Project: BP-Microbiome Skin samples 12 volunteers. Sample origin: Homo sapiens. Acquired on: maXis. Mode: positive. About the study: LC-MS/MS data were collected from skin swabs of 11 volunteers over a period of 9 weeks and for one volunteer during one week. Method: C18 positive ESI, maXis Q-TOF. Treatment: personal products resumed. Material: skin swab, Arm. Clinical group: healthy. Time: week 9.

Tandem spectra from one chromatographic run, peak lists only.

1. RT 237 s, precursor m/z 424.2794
111.042 63
111.080 40
119.084 46
123.098 52
125.060 40
131.071 58
137.092 44
140.069 44
150.134 40
193.122 48
212.112 40
217.203 42
226.069 42
231.121 49
231.146 44
232.126 44
245.146 39
250.805 42
297.115 46
318.182 48
351.209 47
354.181 56
363.217 44
369.258 44
389.203 42
405.246 39
418.206 45
424.278 100

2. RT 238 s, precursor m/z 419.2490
91.053 40
102.066 46
113.058 38
113.081 62
113.151 40
123.085 42
125.092 41
146.092 37
151.070 44
157.089 39
164.046 44
171.138 56
217.142 100
227.123 48
236.086 37
243.124 82
275.963 45
279.105 43
293.078 40
297.177 41
301.120 37
310.201 43
315.084 37
325.701 40
330.118 42
384.213 73
386.234 40
403.264 47

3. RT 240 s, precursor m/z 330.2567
117.146 51
143.117 98
149.059 100
150.063 36
151.076 34
153.088 40
166.797 39
168.135 35
195.177 34
209.115 89
212.208 30
213.124 32
215.029 31
223.165 39
236.768 34
244.205 31
255.162 31
270.188 31
271.185 31
276.200 34
277.176 37
279.191 36
285.226 37
286.227 31
287.092 43
295.191 43
300.755 39
311.207 32

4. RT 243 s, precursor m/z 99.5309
78.996 68
81.010 79
87.004 46
88.023 75
97.027 100

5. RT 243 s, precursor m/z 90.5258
88.023 100

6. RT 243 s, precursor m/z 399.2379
97.063 33
120.097 43
133.086 39
152.840 54
159.098 34
173.133 38
193.163 40
193.957 45
203.099 35
225.147 33
229.155 52
239.135 50
245.977 46
246.117 33
252.154 39
275.085 37
277.179 43
282.075 46
285.159 41
331.126 46
335.190 42
342.163 42
347.104 40
349.245 45
365.199 51
365.227 72
397.220 51
399.236 100

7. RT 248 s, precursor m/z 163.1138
80.942 49
93.025 85
94.945 33
105.034 100
143.994 54
145.106 46
160.068 51

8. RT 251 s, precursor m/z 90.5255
79.017 100
83.913 13

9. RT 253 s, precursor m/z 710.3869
133.081 16
153.093 26
161.091 20
175.109 18
219.112 18
233.142 24
261.051 19
269.153 19
271.093 20
277.881 23
278.190 100
279.186 21
295.681 27
305.086 19
311.179 20
319.098 20
368.033 18
369.017 18
374.056 20
377.138 19
430.292 28
445.211 19
463.280 18
475.174 19
475.228 18
609.139 34
643.055 18
679.738 24

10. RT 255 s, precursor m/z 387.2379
97.103 53
128.111 46
149.045 52
157.104 37
164.992 37
179.103 42
181.088 35
188.178 37
201.149 48
204.939 41
211.155 44
227.129 38
234.139 56
251.089 51
256.106 49
284.255 54
293.177 54
295.223 64
326.107 37
331.022 56
351.176 37
351.218 100
352.219 49
354.200 64
360.245 37
367.217 43
371.201 52
384.910 47

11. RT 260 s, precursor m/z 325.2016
100.048 50
115.075 37
121.064 32
127.114 48
140.109 50
143.101 30
151.076 49
171.117 31
176.038 43
177.108 32
185.118 41
200.892 40
249.965 35
256.918 30
267.160 100
271.172 42
275.137 41
276.085 38
280.182 22
285.283 44
285.938 25
293.184 56
307.155 60
307.239 32
309.204 31
309.229 31
311.189 28
323.187 24

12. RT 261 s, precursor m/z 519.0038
101.097 93
102.068 100
131.084 67
137.104 78
148.061 68
158.105 79
160.060 58
161.098 61
167.068 69
203.170 65
221.156 64
225.150 55
237.202 72
241.104 68
249.089 62
272.070 61
272.122 87
277.106 75
297.146 53
299.123 54
300.923 61
311.126 75
313.223 55
352.163 53
389.142 83
395.979 56
499.008 74
517.330 60

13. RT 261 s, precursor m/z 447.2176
107.083 100
119.086 33
123.078 62
133.065 48
166.125 51
169.126 35
185.112 52
205.081 36
228.130 36
243.058 45
243.158 44
288.134 45
299.143 35
303.141 45
313.107 48
325.202 35
334.176 39
349.163 48
382.181 36
387.242 44
388.244 37
390.170 45
410.235 34
411.275 35
429.159 35
429.248 51
433.209 42
445.264 37

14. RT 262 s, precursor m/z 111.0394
87.006 88
88.023 14
88.113 16
97.029 39
99.013 100

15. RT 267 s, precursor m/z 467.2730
98.065 28
111.115 27
119.067 28
147.110 24
156.074 30
157.091 23
179.138 24
186.114 22
191.110 25
201.160 35
210.147 28
225.105 23
227.057 25
227.129 34
241.162 24
249.111 23
251.133 22
268.168 25
275.170 21
313.202 23
315.196 28
351.190 22
368.994 22
375.245 22
377.088 28
399.059 21
409.229 21
467.274 100

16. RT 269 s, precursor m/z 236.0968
105.034 14
125.093 35
184.134 18
199.031 24
201.129 44
202.878 4
206.087 37
227.051 42
236.094 100

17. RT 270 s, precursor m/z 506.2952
133.106 50
140.069 35
173.094 26
175.111 27
179.109 33
191.104 43
195.074 43
206.121 27
211.088 30
227.126 100
228.181 27
233.105 28
243.123 27
258.316 37
271.162 31
284.153 30
287.197 27
334.176 27
363.145 36
397.260 38
425.256 27
456.192 31
463.272 30
470.281 27
471.256 49
487.191 38
487.352 48
492.294 34

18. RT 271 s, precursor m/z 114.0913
96.079 8
114.091 100

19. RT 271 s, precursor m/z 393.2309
121.042 71
156.081 66
162.955 59
180.078 51
191.146 78
198.126 60
207.104 47
213.129 64
215.901 67
222.082 71
234.187 56
250.173 56
272.230 58
278.972 44
281.128 86
283.141 100
292.157 75
295.230 56
315.956 67
324.167 62
327.123 52
331.155 40
336.119 53
340.884 52
345.222 47
373.114 44
377.319 70
391.206 38

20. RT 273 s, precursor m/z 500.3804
99.019 57
108.060 50
109.102 49
123.078 50
125.055 54
133.098 49
139.035 50
140.069 64
167.118 63
173.097 50
184.070 49
200.208 54
212.126 49
228.163 50
233.176 62
243.033 47
287.126 47
291.226 57
302.204 63
339.191 47
374.679 65
421.215 48
443.246 53
449.263 47
463.289 53
483.355 100
484.358 55
500.386 61

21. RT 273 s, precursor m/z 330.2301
95.047 53
105.034 46
111.044 39
113.092 30
114.087 45
125.100 40
132.053 54
139.113 42
149.058 100
171.115 48
173.123 32
177.124 34
185.145 34
199.076 37
226.036 69
254.125 32
271.185 46
275.193 30
277.215 49
293.109 38
293.170 34
294.206 54
295.189 34
295.271 35
306.971 34
311.231 46
313.234 35
323.119 32

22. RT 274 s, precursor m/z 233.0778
95.088 48
96.854 18
99.040 51
198.118 48
215.166 24
217.106 44
218.106 48
233.079 100

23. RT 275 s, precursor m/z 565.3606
89.054 48
89.067 59
133.065 64
147.122 56
175.069 45
191.088 47
191.140 49
216.931 39
219.100 45
231.137 42
253.118 49
279.899 39
317.116 49
344.107 40
353.029 39
370.205 41
390.185 42
419.255 39
420.138 39
429.122 40
503.142 42
506.259 41
507.199 43
509.381 45
549.344 88
555.226 46
562.312 45
565.363 100

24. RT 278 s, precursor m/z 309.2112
99.102 84
105.066 70
107.085 40
135.123 35
146.113 68
151.110 47
162.061 59
165.089 57
174.131 62
176.139 76
193.166 85
209.158 66
221.073 54
255.140 60
261.961 69
265.181 52
265.221 42
266.897 64
273.189 40
291.148 76
292.201 58
293.187 75
301.077 41
309.207 100

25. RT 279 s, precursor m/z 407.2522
95.059 27
109.100 31
129.078 34
139.048 70
143.106 27
151.078 27
156.136 38
180.145 34
204.140 33
229.134 30
238.125 40
273.077 27
279.191 34
289.059 27
303.297 59
306.212 27
313.202 31
347.156 43
355.158 34
367.038 27
371.231 30
371.285 31
385.070 35
387.140 36
387.237 31
405.239 44
405.306 35
407.253 100

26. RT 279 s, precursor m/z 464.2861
95.065 38
101.058 52
107.050 43
135.081 47
139.045 52
139.106 50
140.066 43
161.058 39
161.864 48
179.106 50
190.111 100
203.127 47
206.995 40
228.208 45
241.143 41
249.110 68
259.153 44
281.108 40
311.221 55
332.227 49
357.214 39
362.955 40
375.241 42
411.234 39
413.305 44
420.191 40
429.246 96
445.886 59

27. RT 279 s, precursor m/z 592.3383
95.049 68
141.068 85
177.055 84
177.113 77
213.097 100
223.077 90
231.121 80
246.155 83
257.198 87
273.185 74
287.210 83
290.989 75
330.212 83
334.877 81
335.150 70
349.207 77
400.211 75
401.210 71
412.844 84
461.860 83
474.861 81
494.272 71
515.231 75
536.325 84
541.318 90
547.194 74
589.289 71
589.316 71

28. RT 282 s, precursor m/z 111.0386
79.022 45
93.044 41
96.008 41
97.028 100
99.015 44

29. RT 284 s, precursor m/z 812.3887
172.102 37
173.081 48
177.113 29
183.173 27
217.104 72
240.237 64
259.118 22
262.212 22
279.125 23
337.238 22
343.305 34
358.078 23
364.141 23
365.278 100
366.275 57
367.289 23
373.156 22
374.098 23
382.461 22
389.181 23
410.227 27
433.205 23
485.204 28
506.281 26
561.250 49
649.391 21
778.341 24
812.392 45

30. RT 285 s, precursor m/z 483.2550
121.041 68
141.091 51
144.073 72
145.096 49
158.072 56
179.069 50
191.033 40
197.076 58
223.081 39
223.141 55
235.110 45
240.234 38
262.218 54
263.217 45
265.217 45
284.075 61
284.176 47
321.210 64
347.178 40
365.277 100
366.285 40
367.296 41
381.256 74
385.159 51
399.110 43
403.111 42
413.232 48
449.242 49

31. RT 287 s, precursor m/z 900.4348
121.066 36
174.084 35
217.110 48
218.110 47
261.144 44
263.156 35
283.175 47
307.271 53
343.303 54
365.276 90
366.284 35
390.187 38
393.187 34
399.174 35
407.261 34
433.213 34
496.223 40
531.067 42
543.156 36
554.018 39
565.002 35
574.945 42
649.308 70
679.199 34
694.348 44
748.159 33
857.218 35
900.439 100

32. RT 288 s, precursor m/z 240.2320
89.057 12
110.103 21
117.092 18
158.070 19
161.126 19
163.077 25
163.098 18
166.169 16
179.141 16
183.167 20
211.129 14
217.921 8
219.191 18
221.123 22
221.160 21
240.232 100

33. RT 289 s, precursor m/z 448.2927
96.054 39
123.118 54
127.042 49
133.099 47
158.966 52
166.066 50
167.139 65
171.110 44
195.146 43
205.081 45
227.120 39
228.025 54
240.238 45
243.163 69
245.129 76
251.136 39
291.050 40
301.175 40
307.187 39
308.226 47
351.205 51
366.250 39
400.259 52
400.291 49
403.104 45
413.246 100
415.231 40
440.267 55

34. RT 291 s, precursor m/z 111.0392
79.022 67
87.013 96
91.029 75
96.005 79
99.012 100
99.950 70

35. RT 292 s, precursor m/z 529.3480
107.046 34
123.116 37
127.109 41
139.075 33
146.053 42
146.091 40
161.093 34
167.121 32
185.134 31
189.112 33
192.101 40
239.132 43
282.109 46
285.058 37
294.148 36
305.083 35
318.182 32
348.194 31
357.236 40
370.167 32
408.136 32
432.418 53
482.389 51
509.265 35
511.319 48
511.362 48
527.283 56
529.349 100

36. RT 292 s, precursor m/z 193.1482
83.068 63
135.117 77
175.101 100
177.111 81

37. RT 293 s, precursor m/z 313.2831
139.080 18
144.106 16
149.058 19
152.955 18
157.111 14
168.173 18
205.123 22
211.166 17
223.143 16
230.982 22
233.187 12
251.741 13
252.226 75
252.859 13
253.234 36
261.218 17
266.183 21
270.246 22
279.191 24
280.162 21
287.719 5
294.216 18
295.223 19
296.260 19
297.210 18
313.281 100

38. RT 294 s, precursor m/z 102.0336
79.019 55
88.022 88
97.029 100
97.111 38
102.034 33

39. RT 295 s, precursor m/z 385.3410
80.874 14
97.099 17
134.998 16
141.125 18
155.107 12
175.140 19
205.129 20
207.130 18
215.058 12
221.150 14
232.178 19
242.111 11
283.172 16
306.275 59
307.089 10
307.278 19
307.309 14
309.110 13
322.273 12
343.156 16
344.163 11
350.294 15
352.768 10
367.330 100
368.330 12
383.266 12
383.663 12
385.344 12

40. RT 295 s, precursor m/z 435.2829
136.081 47
143.880 53
153.197 52
161.096 52
171.102 59
173.126 50
177.058 64
179.106 34
210.226 40
264.166 34
277.142 54
283.145 39
291.104 52
309.162 38
313.216 46
340.151 59
356.249 34
368.284 37
373.287 45
391.128 46
399.245 50
401.250 43
403.195 34
415.122 37
421.284 35
433.171 42
433.265 41
435.280 100

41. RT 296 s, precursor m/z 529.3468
127.037 54
144.039 59
145.115 57
148.034 46
153.056 73
163.056 100
173.063 53
180.113 53
183.116 42
205.078 56
229.143 43
245.124 48
252.887 60
252.954 47
267.157 43
280.831 42
283.111 57
289.096 50
315.076 48
327.209 49
359.234 62
391.034 42
467.332 51
475.313 43
476.314 41
493.406 46
527.339 45
529.345 51

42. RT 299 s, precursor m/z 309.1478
123.078 24
144.109 29
147.011 4
160.161 16
161.068 14
161.134 25
187.078 32
203.102 36
210.064 32
223.069 32
229.086 31
233.199 32
235.077 28
263.075 26
277.099 36
291.237 25
293.180 34
297.142 50
307.114 28
307.177 20
309.152 100

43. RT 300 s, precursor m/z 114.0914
113.375 13
113.623 25
114.093 100
114.517 11

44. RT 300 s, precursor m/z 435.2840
99.046 27
119.084 28
121.095 27
139.048 98
147.119 26
153.091 32
155.139 29
157.084 34
169.043 31
173.131 27
189.112 26
215.108 25
277.139 27
284.173 26
291.125 27
300.117 29
313.075 31
321.239 25
335.088 26
367.731 32
375.183 34
383.110 31
399.281 31
401.254 29
415.267 34
417.283 26
419.211 26
435.284 100

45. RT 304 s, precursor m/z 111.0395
88.021 40
90.529 50
97.027 100
98.510 54
99.528 43

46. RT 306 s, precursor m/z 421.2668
95.084 43
111.078 46
121.040 34
125.033 44
143.999 41
155.107 54
156.079 43
157.126 54
185.082 73
188.118 59
190.051 27
229.134 42
259.083 52
273.077 54
300.920 53
351.153 44
364.096 36
366.391 40
377.296 39
387.183 42
391.895 32
399.241 36
405.246 37
406.183 28
414.037 32
419.202 73
419.296 45
421.273 100

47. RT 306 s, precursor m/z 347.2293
91.053 29
98.985 57
99.118 27
123.116 27
133.099 18
157.022 24
162.036 25
165.104 25
176.992 27
195.094 31
197.118 27
203.079 23
215.126 32
235.137 23
245.030 29
252.997 35
254.004 26
282.179 30
284.887 22
287.247 23
297.231 34
306.153 27
311.210 20
311.245 21
312.232 22
313.244 26
345.220 22
347.229 100

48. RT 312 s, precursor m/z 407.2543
96.890 4
96.997 5
99.086 4
115.083 5
121.038 16
137.134 4
139.048 4
140.033 4
143.108 5
201.151 5
225.042 5
231.212 5
242.049 4
252.202 3
300.917 4
309.148 4
313.223 5
323.223 5
338.247 4
345.178 5
371.270 4
389.239 21
390.249 8
391.246 4
398.404 5
405.190 4
405.262 4
407.254 100

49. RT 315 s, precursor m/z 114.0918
113.034 13
113.068 8
114.090 100
114.104 20

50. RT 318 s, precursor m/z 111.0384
87.004 82
90.947 82
96.009 77
97.029 95
99.011 74
100.028 81
108.021 100
111.042 91

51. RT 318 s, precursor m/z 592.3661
90.978 46
117.073 47
140.076 62
158.035 64
165.094 59
183.081 73
189.109 46
217.083 53
219.212 56
227.125 47
234.154 50
275.121 50
363.004 62
369.231 100
370.229 49
373.914 59
415.237 47
431.365 58
439.241 48
453.258 53
458.977 47
469.113 53
505.236 50
512.149 51
519.354 48
539.318 54
543.323 60
575.354 56
